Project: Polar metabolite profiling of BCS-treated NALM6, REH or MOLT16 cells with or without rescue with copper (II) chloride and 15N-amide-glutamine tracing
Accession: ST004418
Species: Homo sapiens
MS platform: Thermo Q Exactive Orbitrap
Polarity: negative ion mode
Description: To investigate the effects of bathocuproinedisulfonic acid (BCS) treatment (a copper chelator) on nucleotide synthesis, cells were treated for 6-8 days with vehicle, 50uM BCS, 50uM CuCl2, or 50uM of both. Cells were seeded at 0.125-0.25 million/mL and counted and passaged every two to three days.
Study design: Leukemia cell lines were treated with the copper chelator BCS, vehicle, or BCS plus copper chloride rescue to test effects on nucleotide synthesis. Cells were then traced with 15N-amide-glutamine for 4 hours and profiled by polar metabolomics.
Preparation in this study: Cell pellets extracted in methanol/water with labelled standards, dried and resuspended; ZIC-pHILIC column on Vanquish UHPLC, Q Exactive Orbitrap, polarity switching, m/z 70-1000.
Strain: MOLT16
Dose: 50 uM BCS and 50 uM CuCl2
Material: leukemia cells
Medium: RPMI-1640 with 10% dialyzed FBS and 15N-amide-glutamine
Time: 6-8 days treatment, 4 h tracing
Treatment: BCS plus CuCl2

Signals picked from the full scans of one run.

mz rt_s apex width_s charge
141.021 538 2.7e5 26 -
321.081 538 2.6e5 13 -
438.095 538 2.6e5 10 -
428.095 538 2.2e5 12 1
99.020 538 1.6e5 29 -
167.000 538 1.4e5 12 -
168.014 539 1.9e6 12 -
151.005 539 1.3e6 15 -
307.048 539 8.4e5 4 1
351.038 539 4.8e5 4 -
382.081 539 4.5e5 11 1
377.054 539 3.9e5 8 -
419.065 539 3.9e5 7 1
95.980 539 3.4e5 25 -
465.070 539 3.3e5 9 -
138.988 539 3.2e5 28 -
381.049 539 3.2e5 9 -
133.042 539 2.9e5 13 -
155.994 539 2.8e5 28 -
338.064 539 2.7e5 9 -
106.997 539 2.6e5 19 -
381.085 539 2.4e5 9 -
306.052 539 2.4e5 4 -
271.058 539 2.3e5 10 -
344.046 539 2.3e5 13 -
364.070 539 2.2e5 11 -
402.014 539 2.0e5 7 -
122.993 539 1.8e5 18 -
171.043 539 1.6e5 15 -
216.033 539 1.4e5 10 -
437.074 539 1.4e5 9 -
110.993 539 1.4e5 25 -
168.044 540 5.7e5 10 -
143.109 540 2.7e5 29 -
212.003 540 2.0e5 10 -
199.172 540 1.9e5 27 -
166.055 540 1.8e5 25 -
435.079 542 1.6e6 15 1
343.043 542 1.4e6 15 -
335.063 542 6.4e5 13 -
346.057 542 4.2e5 9 -
110.026 542 3.9e5 29 -
137.037 542 3.5e5 26 -
165.021 542 3.4e5 26 -
401.057 542 3.2e5 9 1
163.075 542 2.7e5 18 -
154.064 542 2.6e5 18 -
381.032 542 1.6e5 3 -
377.074 542 1.5e5 12 -
377.085 542 1.5e5 14 -
383.048 543 1.1e6 10 1
80.965 543 1.1e6 37 -
144.032 543 2.4e5 24 -
91.022 543 2.3e5 28 -
258.986 545 2.9e5 9 -
259.978 545 1.4e5 9 -
96.978 545 2.4e5 28 -
149.037 545 2.0e5 10 -
171.141 545 1.8e5 22 -
82.030 545 1.6e5 16 -
129.057 545 1.4e5 15 -
349.059 546 2.2e6 6 1
662.104 546 2.0e6 10 1
391.033 546 1.8e6 3 1
112.990 546 1.0e6 18 -
540.055 546 1.0e6 10 1
363.038 546 9.9e5 3 -
319.048 546 7.9e5 3 1
278.999 546 7.1e5 4 -
317.033 546 6.0e5 7 -
348.063 546 5.6e5 6 -
390.037 546 4.3e5 7 -
409.044 546 4.0e5 9 -
345.028 546 3.9e5 6 -
383.986 546 3.8e5 10 1
408.060 546 3.5e5 11 1
333.028 546 3.5e5 4 -
379.033 546 3.2e5 9 -
238.979 546 2.5e5 4 -
461.075 546 2.5e5 7 -
407.064 546 2.4e5 4 -
362.042 546 2.4e5 9 -
155.001 546 2.3e5 6 -
445.044 546 2.2e5 9 -
276.073 546 2.0e5 4 -
389.053 546 1.8e5 6 -
318.053 546 1.7e5 4 -
295.886 546 1.6e5 4 -
405.029 546 1.5e5 9 -
406.044 546 1.5e5 7 -
229.036 546 1.5e5 17 -
329.033 546 1.5e5 4 -
305.033 546 1.4e5 3 -
363.057 548 2.2e5 6 -
389.034 548 6.7e5 6 -
217.036 548 3.9e5 6 -
162.042 548 3.1e5 34 -
432.129 548 1.7e5 10 -
140.037 548 1.7e5 18 -
441.089 548 1.6e5 7 -
